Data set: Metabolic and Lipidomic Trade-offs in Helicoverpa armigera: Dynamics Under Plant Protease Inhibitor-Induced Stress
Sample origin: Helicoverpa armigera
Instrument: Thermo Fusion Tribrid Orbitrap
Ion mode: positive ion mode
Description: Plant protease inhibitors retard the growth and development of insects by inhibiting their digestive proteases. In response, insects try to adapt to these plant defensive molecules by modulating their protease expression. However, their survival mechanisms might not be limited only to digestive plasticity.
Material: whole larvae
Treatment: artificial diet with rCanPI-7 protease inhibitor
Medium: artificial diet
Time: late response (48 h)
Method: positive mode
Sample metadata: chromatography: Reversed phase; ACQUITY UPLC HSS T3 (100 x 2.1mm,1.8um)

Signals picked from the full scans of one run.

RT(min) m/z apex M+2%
9.52 339.289 4.4e4 -
9.55 822.563 4.0e5 -
9.55 622.541 1.8e5 -
9.55 683.497 6.6e4 -
9.55 828.555 5.8e4 -
9.55 601.524 5.1e4 -
9.55 825.583 4.8e4 -
9.58 818.591 7.8e5 -
9.58 740.523 3.3e5 -
9.58 627.460 2.7e5 -
9.58 676.536 1.6e5 -
9.58 533.457 1.5e5 -
9.58 771.518 1.3e5 -
9.58 789.467 1.2e5 -
9.58 523.436 9.3e4 -
9.58 840.574 7.8e4 -
9.58 577.445 6.1e4 -
9.61 648.520 1.1e6 -
9.61 762.528 9.7e5 10
9.61 703.539 7.9e5 15
9.61 784.513 7.9e5 14
9.61 463.146 4.9e5 -
9.61 482.494 3.4e5 -
9.61 750.505 3.1e5 -
9.61 412.415 3.0e5 -
9.61 605.476 2.9e5 -
9.61 614.572 2.7e5 -
9.61 405.275 2.6e5 -
9.61 767.484 2.4e5 -
9.61 669.450 2.2e5 -
9.61 680.481 2.2e5 -
9.61 793.499 2.1e5 -
9.61 573.488 2.1e5 -
9.61 767.542 2.0e5 -
9.61 684.484 1.7e5 -
9.61 759.574 1.7e5 -
9.61 806.495 1.5e5 -
9.61 545.418 1.4e5 -
9.61 299.258 1.1e5 -
9.61 467.803 1.1e5 -
